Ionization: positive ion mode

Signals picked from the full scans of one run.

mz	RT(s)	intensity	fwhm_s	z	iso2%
435.219	387	4.6e4	3	1	-
957.557	387	4.0e4	2	1	-
606.307	387	3.6e4	10	-	-
280.657	388	3.8e5	5	2	-
478.276	388	1.9e5	3	2	-
955.544	388	1.0e5	3	1	-
500.306	388	6.2e4	3	2	-
917.595	388	5.3e4	3	1	-
541.329	388	5.2e4	3	2	-
522.362	388	6.6e6	4	-	-
523.361	388	4.1e6	3	1	2
522.589	388	9.7e5	3	1	-
522.768	388	3.2e5	3	1	-
522.884	388	2.0e5	3	-	-
504.344	388	1.7e5	4	1	-
523.885	388	1.5e5	3	-	-
524.022	388	9.1e4	2	-	-
524.157	388	3.6e4	2	-	-
266.284	389	2.5e5	3	1	-
420.288	389	9.5e4	4	1	-
284.295	389	8.1e4	3	1	-
364.261	389	4.9e4	4	1	-
426.566	389	4.5e4	4	1	-
438.305	389	6.5e6	4	-	-
439.304	389	3.6e6	4	-	-
482.362	389	2.3e6	3	1	2
426.359	389	9.7e5	4	1	2
438.511	389	8.9e5	4	1	-
460.281	389	7.8e5	4	1	-
499.302	389	3.0e5	3	2	-
438.677	389	3.0e5	4	-	-
438.786	389	2.1e5	4	-	-
439.686	389	1.6e5	4	-	-
875.588	389	1.2e5	3	1	19
439.798	389	1.1e5	4	-	-
482.587	389	7.2e4	3	1	-
439.943	389	5.4e4	4	-	-
417.236	389	5.3e4	4	1	-
438.893	389	4.8e4	3	-	-
717.942	389	4.8e4	3	2	-
457.274	389	3.2e5	3	2	-
433.205	389	2.4e5	3	1	-
913.533	389	1.4e5	3	1	27
238.630	390	3.2e5	3	2	-
476.247	390	2.0e5	4	1	-
260.658	390	4.4e4	4	1	-
456.220	390	4.0e4	4	-	-
84.960	391	7.0e5	1	-	-
279.097	391	4.3e4	1	-	-
572.373	391	9.0e4	3	1	4
502.301	391	8.8e4	1	-	-
480.312	392	1.1e6	3	-	-
259.634	392	6.5e4	4	-	-
518.258	393	3.5e4	4	1	-
383.206	393	1.7e5	3	1	-
104.106	394	8.8e4	12	-	-
524.297	394	7.8e4	5	-	-
510.356	395	1.4e5	6	1	-
452.374	396	1.5e5	3	1	3
466.328	396	3.3e5	3	1	-
506.328	397	1.1e5	3	1	-
464.315	397	2.7e6	4	1	-
486.294	397	1.7e5	4	1	-
459.219	397	1.3e5	4	1	-
464.533	397	1.3e5	4	1	-
502.264	397	8.6e4	4	1	-
464.703	397	5.1e4	4	1	-
483.289	397	3.5e4	3	2	-
251.636	398	1.3e5	4	2	-
508.378	398	2.7e5	3	1	-
530.359	398	8.5e4	3	1	-
548.374	398	6.2e5	3	1	3
570.353	398	3.4e5	2	1	3
414.357	398	8.5e4	3	1	3
358.370	399	1.2e5	3	1	2
293.662	399	7.0e4	3	2	-
468.310	399	3.0e5	3	1	2
532.339	400	2.3e5	3	1	2
368.352	400	4.9e4	3	-	-
510.355	401	9.1e5	3	1	3
274.656	401	9.6e4	3	2	-
510.585	401	4.5e4	3	1	-
327.252	402	5.2e5	3	1	1
466.328	402	2.6e5	4	1	-
283.223	402	1.5e5	4	1	1
371.275	402	5.2e4	3	1	3
305.269	402	5.1e4	3	1	2
486.294	403	1.4e5	4	1	-
464.315	404	2.3e6	5	1	-
251.636	404	1.1e5	5	2	-
464.531	404	1.0e5	5	1	-
459.219	404	9.4e4	5	1	-
502.261	404	6.5e4	4	1	-
464.703	404	3.9e4	4	1	-
452.313	404	2.6e5	5	1	-
490.331	408	1.8e5	3	1	6
125.987	409	9.4e4	29	-	-
214.090	409	3.7e4	32	-	-
454.327	410	8.4e4	3	1	2
452.530	411	4.3e4	3	1	-
452.314	411	8.7e5	3	1	-
474.295	411	5.8e4	3	1	-
245.635	411	4.6e4	3	2	-
428.377	412	2.4e6	3	1	3
428.584	412	1.3e5	3	1	-
450.357	412	1.2e5	3	1	-
428.749	412	4.7e4	2	1	-
482.326	413	4.7e5	3	1	2
341.307	413	2.7e5	3	1	-
504.307	413	6.1e4	3	1	-
260.641	413	4.7e4	3	2	-
546.353	414	2.4e5	3	1	3
524.372	415	9.2e5	3	1	2
281.666	415	7.4e4	3	-	-
104.107	415	5.2e4	4	1	-
454.391	415	2.3e5	3	1	3
124.088	419	5.1e4	23	-	-
425.215	420	9.4e4	2	1	-
725.554	420	8.1e4	2	1	12
782.565	420	5.5e4	2	1	-
480.404	420	5.4e4	2	1	-
214.920	421	8.5e5	1	-	-
84.960	421	6.8e5	1	-	-
279.094	421	3.9e4	1	-	-
504.307	421	1.3e6	3	1	-
260.641	421	3.6e5	3	2	-
520.275	421	2.1e5	3	1	-
461.264	421	7.4e4	3	1	4
504.533	421	4.9e4	3	-	-
538.243	421	4.4e4	3	1	35
269.643	421	3.5e4	3	-	-
482.328	422	5.0e6	5	1	6
464.315	422	1.0e6	3	1	2
341.307	422	7.6e5	3	1	2
482.547	422	5.3e5	3	1	-
501.298	422	3.4e5	3	2	-
482.723	422	2.1e5	3	-	-
963.638	422	2.0e5	3	1	9
482.834	422	1.6e5	3	1	-
477.230	422	1.5e5	4	1	3
310.309	422	8.0e4	3	1	-
493.311	422	6.2e4	3	2	-
464.531	422	4.8e4	3	1	-
985.613	422	3.8e4	3	1	21
483.999	422	3.7e4	2	-	-
522.322	423	3.8e5	3	2	-
525.376	423	3.7e6	4	1	3
524.602	423	1.2e6	3	1	-
524.902	423	3.1e5	3	-	-
525.899	423	2.3e5	3	-	-
526.042	423	1.6e5	3	-	-
525.019	423	5.9e4	3	-	-
514.333	423	4.1e4	3	2	-
524.376	423	5.6e6	6	-	-
524.783	423	3.4e5	4	-	-
525.793	423	2.0e5	3	-	-
506.359	423	1.6e5	3	1	3
526.178	423	7.5e4	3	-	-
281.666	424	6.1e5	4	2	-
627.471	424	1.8e5	3	1	4
543.344	424	3.0e5	3	2	-
805.025	424	4.7e4	3	2	-
562.328	425	1.4e5	4	1	8
608.324	425	9.4e4	4	1	4
290.664	425	4.1e4	3	2	-
546.353	425	2.5e6	5	1	3
487.278	425	1.0e5	4	1	-
546.592	425	1.0e5	5	1	-
104.106	426	1.0e5	6	1	-
125.987	428	5.5e4	7	-	-
508.341	428	3.2e5	3	1	3
530.321	428	3.8e4	3	1	-
294.673	429	4.8e4	3	2	-
550.388	429	6.2e5	3	1	3
572.368	429	1.6e5	5	1	-
124.087	430	5.1e4	8	-	-
526.314	432	8.7e5	3	1	2
548.297	432	1.4e5	11	1	-
508.309	432	9.5e4	2	1	-
341.306	432	7.4e4	9	1	-
282.635	432	6.5e4	3	2	-
564.261	432	5.9e4	3	1	-
725.554	432	1.2e5	2	1	10
808.580	432	3.8e4	2	1	-
303.232	432	1.3e5	3	1	2
504.280	433	1.1e5	5	1	-
933.660	433	5.3e4	3	1	19
466.335	434	5.1e6	4	-	-
468.345	434	3.2e6	4	1	2
467.335	434	2.9e6	4	-	-
488.312	434	1.4e6	4	1	-
466.549	434	8.1e5	4	1	-
490.326	434	4.3e5	4	1	-
466.718	434	3.2e5	3	-	-
294.315	434	2.5e5	3	1	1
466.827	434	2.3e5	3	-	-
450.335	434	1.9e5	3	1	2
252.643	434	1.9e5	5	2	-
485.301	434	1.6e5	3	2	-
467.827	434	1.3e5	2	-	-
